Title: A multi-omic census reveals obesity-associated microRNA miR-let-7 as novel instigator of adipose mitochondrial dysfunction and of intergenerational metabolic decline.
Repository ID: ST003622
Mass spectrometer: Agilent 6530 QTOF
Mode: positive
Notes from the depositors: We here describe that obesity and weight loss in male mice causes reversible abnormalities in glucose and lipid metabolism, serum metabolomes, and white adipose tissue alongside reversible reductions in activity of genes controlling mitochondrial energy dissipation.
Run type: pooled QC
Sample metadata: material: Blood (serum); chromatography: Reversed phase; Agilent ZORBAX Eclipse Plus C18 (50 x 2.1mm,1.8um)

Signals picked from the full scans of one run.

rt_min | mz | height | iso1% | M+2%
1.01 | 323.002 | 1.9e3 | - | -
1.01 | 114.893 | 7.8e2 | - | -
1.01 | 357.249 | 7.4e2 | - | -
1.02 | 115.039 | 2.8e3 | - | -
1.02 | 298.100 | 1.3e3 | - | -
1.02 | 160.038 | 1.1e3 | - | -
1.02 | 228.020 | 1.0e3 | - | -
1.02 | 365.101 | 8.7e2 | - | -
1.02 | 142.944 | 3.6e3 | - | -
1.02 | 244.078 | 1.3e3 | - | -
1.02 | 209.020 | 1.3e3 | - | -
1.02 | 159.056 | 1.2e3 | - | -
1.02 | 924.015 | 9.4e2 | - | -
1.02 | 270.798 | 8.1e2 | - | -
1.02 | 186.076 | 8.0e2 | - | -
1.03 | 273.048 | 2.0e3 | - | -
1.03 | 232.060 | 1.0e3 | - | -
1.04 | 392.899 | 7.2e2 | - | -
1.04 | 396.208 | 1.3e3 | - | -
1.04 | 158.916 | 9.1e2 | - | -
1.04 | 287.122 | 8.5e2 | - | -
1.05 | 188.127 | 2.5e3 | - | -
1.05 | 402.940 | 2.0e3 | - | -
1.05 | 344.984 | 1.8e3 | - | -
1.05 | 380.212 | 1.8e3 | - | -
1.05 | 232.142 | 8.0e2 | - | -
1.05 | 398.753 | 7.2e2 | - | -
1.05 | 382.217 | 1.3e3 | - | -
1.05 | 247.130 | 1.1e3 | - | -
1.05 | 98.060 | 9.5e2 | - | -
1.05 | 488.663 | 7.4e2 | - | -
1.05 | 211.100 | 6.8e2 | - | -
1.06 | 100.076 | 3.1e3 | - | -
1.06 | 141.067 | 3.0e3 | - | -
1.06 | 222.880 | 2.8e3 | - | -
1.06 | 347.024 | 1.2e3 | - | -
1.06 | 518.859 | 1.1e3 | - | -
1.06 | 520.855 | 9.5e2 | - | -
1.06 | 456.711 | 8.9e2 | - | -
1.06 | 197.095 | 8.8e2 | - | -
